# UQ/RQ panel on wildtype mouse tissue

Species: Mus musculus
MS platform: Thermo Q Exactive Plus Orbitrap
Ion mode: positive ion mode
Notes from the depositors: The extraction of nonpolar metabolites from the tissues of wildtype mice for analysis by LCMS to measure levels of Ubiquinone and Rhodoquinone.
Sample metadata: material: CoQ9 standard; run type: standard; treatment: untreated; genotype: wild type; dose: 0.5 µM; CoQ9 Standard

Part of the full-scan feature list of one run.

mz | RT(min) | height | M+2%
635.442 | 4.57 | 1.9e4 | -
755.583 | 4.57 | 1.9e4 | -
711.582 | 4.57 | 1.9e4 | -
656.509 | 4.57 | 1.7e4 | -
756.607 | 4.57 | 1.6e4 | -
724.515 | 4.58 | 3.0e4 | -
808.704 | 4.58 | 2.5e4 | -
878.757 | 4.58 | 2.3e4 | -
648.581 | 4.58 | 2.0e4 | -
721.497 | 4.58 | 1.9e4 | -
639.413 | 4.58 | 1.8e4 | -
708.636 | 4.58 | 1.8e4 | -
777.552 | 4.58 | 1.8e4 | -
706.509 | 4.58 | 1.6e4 | -
849.603 | 4.58 | 1.5e4 | -
706.626 | 4.59 | 3.6e4 | -
774.592 | 4.59 | 2.6e4 | -
946.724 | 4.59 | 2.0e4 | -
772.601 | 4.60 | 2.4e4 | -
822.719 | 4.61 | 3.0e4 | -
605.536 | 4.61 | 2.2e4 | -
683.429 | 4.61 | 2.2e4 | -
650.618 | 4.61 | 2.0e4 | -
714.587 | 4.61 | 1.9e4 | -
732.528 | 4.61 | 1.8e4 | -
705.517 | 4.61 | 1.7e4 | -
978.780 | 4.61 | 1.7e4 | -
624.605 | 4.62 | 2.9e4 | -
688.610 | 4.62 | 2.6e4 | -
860.744 | 4.62 | 2.2e4 | -
744.592 | 4.62 | 2.0e4 | -
765.678 | 4.62 | 1.8e4 | -
810.696 | 4.62 | 1.7e4 | -
826.684 | 4.62 | 1.6e4 | -
720.639 | 4.63 | 3.6e4 | -
864.758 | 4.63 | 2.3e4 | -
816.645 | 4.63 | 2.3e4 | -
827.661 | 4.63 | 2.0e4 | -
720.651 | 4.64 | 3.5e4 | -
880.739 | 4.64 | 2.7e4 | -
963.729 | 4.64 | 1.9e4 | -
727.605 | 4.64 | 1.7e4 | -
856.654 | 4.65 | 2.7e4 | -
728.599 | 4.65 | 2.2e4 | -
675.489 | 4.65 | 2.1e4 | -
860.722 | 4.65 | 1.9e4 | -
635.419 | 4.66 | 2.8e4 | -
719.541 | 4.66 | 2.2e4 | -
848.748 | 4.66 | 1.9e4 | -
842.695 | 4.67 | 3.6e4 | -
645.443 | 4.67 | 3.5e4 | -
890.767 | 4.67 | 3.2e4 | -
952.714 | 4.67 | 2.9e4 | -
771.601 | 4.67 | 2.7e4 | -
716.548 | 4.67 | 2.3e4 | -
629.567 | 4.67 | 2.3e4 | -
948.685 | 4.67 | 1.9e4 | -
643.369 | 4.67 | 1.8e4 | -
651.447 | 4.67 | 1.8e4 | -
617.500 | 4.67 | 1.8e4 | -
876.789 | 4.67 | 1.6e4 | -
791.547 | 4.68 | 3.7e4 | -
644.589 | 4.68 | 3.6e4 | -
785.570 | 4.68 | 3.3e4 | -
955.723 | 4.68 | 3.2e4 | -
836.723 | 4.68 | 3.1e4 | -
971.737 | 4.68 | 2.4e4 | -
880.639 | 4.68 | 2.0e4 | -
755.566 | 4.68 | 2.0e4 | -
807.564 | 4.68 | 1.7e4 | -
676.609 | 4.69 | 3.6e4 | -
777.567 | 4.69 | 3.3e4 | -
815.656 | 4.69 | 3.3e4 | -
946.757 | 4.69 | 2.8e4 | -
959.713 | 4.69 | 2.7e4 | -
757.587 | 4.69 | 2.7e4 | -
851.602 | 4.69 | 2.5e4 | -
779.682 | 4.69 | 2.2e4 | -
735.519 | 4.69 | 2.0e4 | -
981.780 | 4.69 | 1.8e4 | -
603.449 | 4.69 | 1.6e4 | -
788.601 | 4.70 | 3.7e4 | -
945.737 | 4.70 | 3.4e4 | -
942.733 | 4.70 | 3.3e4 | -
790.581 | 4.70 | 2.4e4 | -
747.535 | 4.70 | 2.2e4 | -
663.957 | 4.71 | 3.7e4 | -
707.486 | 4.71 | 3.6e4 | -
708.767 | 4.71 | 3.6e4 | -
973.732 | 4.71 | 3.4e4 | -
681.240 | 4.71 | 3.4e4 | -
702.617 | 4.71 | 3.3e4 | -
963.718 | 4.71 | 3.2e4 | -
633.429 | 4.71 | 3.1e4 | -
741.467 | 4.71 | 2.6e4 | -
857.334 | 4.71 | 2.5e4 | -
606.393 | 4.71 | 2.3e4 | -
845.621 | 4.71 | 2.2e4 | -
756.352 | 4.71 | 2.2e4 | -
749.532 | 4.71 | 2.2e4 | -
757.347 | 4.71 | 2.1e4 | -
614.479 | 4.71 | 1.8e4 | -
967.706 | 4.72 | 3.7e4 | -
600.607 | 4.72 | 3.6e4 | -
969.721 | 4.72 | 3.6e4 | -
832.542 | 4.72 | 3.5e4 | -
901.689 | 4.72 | 3.5e4 | -
903.661 | 4.72 | 3.3e4 | -
823.597 | 4.72 | 3.2e4 | -
605.410 | 4.72 | 3.1e4 | -
957.710 | 4.72 | 3.1e4 | -
757.473 | 4.72 | 2.9e4 | -
817.469 | 4.72 | 2.7e4 | -
864.641 | 4.72 | 2.7e4 | -
811.355 | 4.72 | 2.6e4 | -
950.709 | 4.72 | 2.6e4 | -
694.489 | 4.72 | 2.5e4 | -
630.785 | 4.72 | 2.5e4 | -
850.378 | 4.72 | 2.5e4 | -
748.547 | 4.72 | 2.4e4 | -
834.737 | 4.72 | 2.2e4 | -
852.378 | 4.72 | 2.0e4 | -
605.610 | 4.72 | 2.0e4 | -
612.513 | 4.72 | 1.8e4 | -
855.331 | 4.72 | 1.7e4 | -
824.396 | 4.72 | 1.6e4 | -
903.639 | 4.73 | 3.7e4 | -
810.566 | 4.73 | 2.9e4 | -
961.720 | 4.73 | 2.7e4 | -
639.414 | 4.73 | 2.7e4 | -
797.551 | 4.73 | 2.7e4 | -
965.716 | 4.73 | 2.5e4 | -
769.596 | 4.73 | 2.1e4 | -
780.554 | 4.73 | 2.1e4 | -
812.624 | 4.73 | 1.8e4 | -
828.692 | 4.74 | 3.2e4 | -
631.559 | 4.74 | 2.1e4 | -
744.592 | 4.74 | 1.8e4 | -
840.686 | 4.75 | 2.9e4 | -
735.524 | 4.75 | 2.2e4 | -
626.592 | 4.75 | 2.2e4 | -
966.743 | 4.75 | 2.0e4 | -
743.615 | 4.75 | 1.6e4 | -
746.555 | 4.75 | 1.6e4 | -
670.417 | 4.76 | 3.6e4 | -
874.801 | 4.76 | 3.1e4 | -
633.636 | 4.76 | 2.9e4 | -
900.781 | 4.76 | 2.8e4 | -
786.585 | 4.76 | 2.7e4 | -
630.481 | 4.76 | 2.4e4 | -
878.747 | 4.76 | 2.3e4 | -
691.489 | 4.76 | 2.3e4 | -
730.563 | 4.76 | 2.3e4 | -
853.720 | 4.76 | 2.3e4 | -
880.751 | 4.76 | 2.0e4 | -
760.205 | 4.76 | 1.9e4 | -
973.744 | 4.76 | 1.8e4 | -
603.445 | 4.76 | 1.8e4 | -
802.599 | 4.76 | 1.7e4 | -
717.537 | 4.76 | 1.7e4 | -
958.720 | 4.76 | 1.7e4 | -
608.577 | 4.76 | 1.6e4 | -
817.600 | 4.76 | 1.5e4 | -
855.638 | 4.78 | 3.5e4 | -
805.267 | 4.78 | 3.3e4 | -
788.606 | 4.78 | 3.0e4 | -
753.517 | 4.78 | 2.8e4 | -
789.613 | 4.78 | 2.5e4 | -
692.644 | 4.78 | 2.2e4 | -
954.744 | 4.79 | 2.8e4 | -
804.264 | 4.79 | 2.7e4 | -
675.503 | 4.79 | 2.4e4 | -
852.742 | 4.79 | 2.2e4 | -
674.496 | 4.79 | 2.1e4 | -
773.430 | 4.80 | 3.3e4 | -
970.735 | 4.80 | 3.0e4 | -
859.687 | 4.80 | 2.9e4 | -
631.484 | 4.80 | 2.6e4 | -
635.455 | 4.80 | 2.5e4 | -
821.599 | 4.80 | 2.1e4 | -
876.779 | 4.80 | 2.1e4 | -
705.517 | 4.80 | 2.1e4 | -
695.583 | 4.80 | 2.0e4 | -
784.662 | 4.80 | 2.0e4 | -
653.476 | 4.80 | 2.0e4 | -
693.459 | 4.80 | 2.0e4 | -
618.617 | 4.80 | 1.9e4 | -
642.511 | 4.81 | 2.5e4 | -
668.625 | 4.81 | 2.2e4 | -
774.689 | 4.81 | 1.8e4 | -
604.607 | 4.82 | 3.2e4 | -
605.416 | 4.82 | 3.0e4 | -
699.396 | 4.82 | 2.6e4 | -
810.545 | 4.82 | 2.0e4 | -
640.590 | 4.82 | 1.7e4 | -
688.524 | 4.83 | 2.3e4 | -
689.527 | 4.83 | 1.8e4 | -
705.510 | 4.83 | 1.8e4 | -
816.664 | 4.83 | 1.7e4 | -
666.638 | 4.83 | 1.7e4 | -
636.631 | 4.83 | 1.6e4 | -
624.606 | 4.84 | 3.1e4 | -
638.642 | 4.84 | 1.9e4 | -
651.552 | 4.85 | 2.8e4 | -
806.723 | 4.85 | 2.1e4 | -
692.655 | 4.85 | 1.7e4 | -
627.471 | 4.85 | 1.6e4 | -
848.753 | 4.86 | 3.1e4 | -
672.627 | 4.86 | 3.0e4 | -
975.763 | 4.86 | 2.9e4 | -
847.620 | 4.86 | 2.2e4 | -
836.572 | 4.86 | 2.0e4 | -
636.644 | 4.86 | 1.8e4 | -
758.582 | 4.86 | 1.7e4 | -
619.528 | 4.87 | 2.4e4 | -
609.592 | 4.87 | 2.1e4 | -
730.665 | 4.87 | 2.0e4 | -
840.684 | 4.88 | 3.4e4 | -
903.666 | 4.88 | 3.3e4 | -
879.647 | 4.88 | 3.2e4 | -
945.736 | 4.88 | 3.2e4 | -
785.559 | 4.88 | 3.1e4 | -
770.613 | 4.88 | 2.4e4 | -
776.568 | 4.88 | 2.0e4 | -
900.687 | 4.88 | 1.9e4 | -
811.568 | 4.89 | 3.6e4 | -
631.561 | 4.89 | 2.5e4 | -
769.590 | 4.89 | 2.5e4 | -
864.764 | 4.89 | 2.1e4 | -
962.709 | 4.89 | 1.9e4 | -
827.598 | 4.90 | 2.6e4 | -
762.691 | 4.90 | 2.5e4 | -
880.625 | 4.90 | 2.3e4 | -
862.775 | 4.90 | 2.3e4 | -
618.623 | 4.90 | 2.1e4 | -
639.421 | 4.90 | 2.1e4 | -
969.741 | 4.90 | 2.1e4 | -
849.609 | 4.90 | 1.7e4 | -
703.541 | 4.90 | 1.7e4 | -
890.787 | 4.91 | 3.1e4 | -
781.579 | 4.91 | 1.9e4 | -
972.755 | 4.91 | 1.7e4 | -
816.654 | 4.91 | 1.7e4 | -
609.600 | 4.92 | 2.4e4 | -
642.518 | 4.92 | 1.6e4 | -
717.554 | 4.92 | 1.6e4 | -
947.675 | 4.93 | 3.7e4 | -
856.649 | 4.93 | 3.1e4 | -
604.606 | 4.93 | 3.0e4 | -
901.676 | 4.93 | 2.6e4 | -
733.551 | 4.93 | 2.2e4 | -
976.767 | 4.93 | 2.1e4 | -
853.591 | 4.93 | 2.0e4 | -
789.621 | 4.93 | 1.9e4 | -
693.461 | 4.93 | 1.8e4 | -
820.741 | 4.93 | 1.7e4 | -
747.538 | 4.93 | 1.7e4 | -
673.487 | 4.94 | 3.3e4 | -
686.634 | 4.94 | 2.7e4 | -
723.504 | 4.94 | 2.6e4 | -
837.588 | 4.94 | 2.5e4 | -
635.453 | 4.94 | 2.5e4 | -
880.746 | 4.94 | 1.6e4 | -
609.593 | 4.95 | 2.1e4 | -
744.578 | 4.95 | 1.7e4 | -
607.526 | 4.96 | 3.7e4 | -
665.570 | 4.96 | 2.2e4 | -
619.441 | 4.97 | 3.3e4 | -
942.723 | 4.97 | 3.3e4 | -
955.729 | 4.97 | 2.8e4 | -
659.519 | 4.97 | 2.7e4 | -
851.599 | 4.97 | 2.7e4 | -
952.719 | 4.97 | 2.5e4 | -
759.564 | 4.97 | 2.4e4 | -
614.484 | 4.97 | 2.4e4 | -
660.497 | 4.97 | 2.2e4 | -
674.500 | 4.97 | 2.1e4 | -
630.483 | 4.97 | 2.0e4 | -
817.592 | 4.97 | 1.6e4 | -
647.684 | 4.98 | 3.4e4 | -
961.712 | 4.98 | 2.6e4 | -
802.600 | 4.98 | 2.2e4 | -
651.460 | 4.98 | 2.1e4 | -
693.470 | 4.98 | 1.9e4 | -
860.734 | 4.98 | 1.7e4 | -
608.590 | 4.98 | 1.7e4 | -
646.458 | 4.98 | 1.7e4 | -
834.739 | 4.98 | 1.6e4 | -
636.629 | 4.98 | 1.6e4 | -
753.522 | 4.98 | 1.6e4 | -
758.574 | 4.99 | 2.0e4 | -
718.659 | 4.99 | 2.0e4 | -
809.580 | 4.99 | 1.8e4 | -
733.543 | 4.99 | 1.7e4 | -
864.774 | 4.99 | 1.6e4 | -
679.476 | 5.00 | 3.4e4 | -
793.570 | 5.00 | 2.5e4 | -
721.494 | 5.00 | 2.4e4 | -
704.415 | 5.00 | 2.1e4 | -
749.546 | 5.00 | 1.8e4 | -
639.408 | 5.00 | 1.7e4 | -
972.735 | 5.00 | 1.7e4 | -
903.644 | 5.01 | 3.8e4 | -
801.602 | 5.01 | 3.6e4 | -
863.637 | 5.01 | 3.6e4 | -
610.390 | 5.01 | 3.2e4 | -
631.472 | 5.01 | 3.1e4 | -
859.684 | 5.01 | 3.0e4 | -
809.566 | 5.01 | 2.6e4 | -
774.575 | 5.01 | 2.5e4 | -
757.585 | 5.01 | 2.5e4 | -
661.434 | 5.01 | 2.4e4 | -
900.804 | 5.01 | 2.4e4 | -
825.685 | 5.01 | 2.3e4 | -
844.707 | 5.01 | 2.2e4 | -
747.548 | 5.01 | 2.1e4 | -
772.606 | 5.01 | 2.0e4 | -
851.588 | 5.01 | 1.9e4 | -
795.566 | 5.01 | 1.8e4 | -
853.608 | 5.01 | 1.8e4 | -
845.605 | 5.01 | 1.7e4 | -
638.218 | 5.01 | 1.7e4 | -
962.729 | 5.01 | 1.7e4 | -
745.581 | 5.01 | 1.7e4 | -
820.599 | 5.01 | 1.6e4 | -
714.449 | 5.01 | 1.5e4 | -
642.605 | 5.02 | 3.5e4 | -
677.476 | 5.02 | 3.2e4 | -
877.755 | 5.02 | 2.5e4 | -
699.406 | 5.02 | 2.2e4 | -
876.789 | 5.02 | 2.1e4 | -
762.569 | 5.02 | 1.9e4 | -
653.640 | 5.02 | 1.8e4 | -
659.528 | 5.03 | 2.3e4 | -
955.738 | 5.03 | 2.1e4 | -
769.592 | 5.03 | 1.7e4 | -
789.603 | 5.03 | 1.6e4 | -
903.664 | 5.04 | 3.4e4 | -
879.741 | 5.04 | 3.0e4 | -
862.775 | 5.04 | 2.8e4 | -
773.429 | 5.04 | 2.8e4 | -
955.719 | 5.04 | 2.6e4 | -
732.558 | 5.04 | 2.3e4 | -
880.643 | 5.04 | 2.2e4 | -
965.716 | 5.04 | 2.2e4 | -
781.598 | 5.04 | 2.2e4 | -
639.420 | 5.04 | 2.1e4 | -
972.748 | 5.04 | 2.0e4 | -
796.541 | 5.04 | 1.8e4 | -
707.478 | 5.04 | 1.8e4 | -
674.633 | 5.05 | 3.1e4 | -
682.488 | 5.05 | 2.9e4 | -
771.618 | 5.05 | 2.9e4 | -
668.627 | 5.05 | 1.9e4 | -
631.561 | 5.05 | 1.8e4 | -
767.531 | 5.05 | 1.8e4 | -
829.617 | 5.06 | 2.1e4 | -
761.581 | 5.06 | 2.0e4 | -
606.531 | 5.06 | 1.7e4 | -
878.285 | 5.07 | 2.3e4 | -
656.507 | 5.07 | 2.0e4 | -
800.589 | 5.07 | 2.0e4 | -
888.755 | 5.09 | 3.1e4 | -
732.546 | 5.09 | 2.4e4 | -
930.664 | 5.09 | 2.2e4 | -
947.697 | 5.11 | 3.4e4 | -
704.402 | 5.11 | 2.3e4 | -
834.759 | 5.11 | 2.1e4 | -
964.723 | 5.11 | 1.7e4 | -
807.580 | 5.11 | 1.6e4 | -
879.647 | 5.12 | 3.6e4 | -
863.645 | 5.12 | 3.5e4 | -
953.727 | 5.12 | 3.2e4 | -
902.716 | 5.12 | 2.6e4 | -
635.463 | 5.12 | 2.1e4 | -
845.618 | 5.12 | 1.8e4 | -
792.587 | 5.12 | 1.8e4 | -
877.738 | 5.12 | 1.7e4 | -
783.565 | 5.13 | 1.8e4 | -
799.578 | 5.14 | 3.7e4 | -
942.722 | 5.14 | 3.0e4 | -
675.501 | 5.14 | 3.0e4 | -
952.714 | 5.14 | 2.7e4 | -
965.708 | 5.14 | 2.5e4 | -
614.489 | 5.14 | 2.4e4 | -
975.762 | 5.14 | 2.3e4 | -
963.724 | 5.14 | 2.1e4 | -
948.695 | 5.14 | 2.1e4 | -
880.758 | 5.14 | 2.0e4 | -
809.583 | 5.14 | 2.0e4 | -
714.437 | 5.14 | 1.8e4 | -
947.676 | 5.15 | 3.2e4 | -
916.688 | 5.16 | 3.8e4 | -
797.569 | 5.16 | 2.2e4 | -
955.734 | 5.16 | 2.1e4 | -
814.630 | 5.16 | 2.0e4 | -
767.543 | 5.16 | 1.8e4 | -
959.713 | 5.16 | 1.7e4 | -
731.553 | 5.16 | 1.6e4 | -
928.727 | 5.17 | 3.3e4 | -
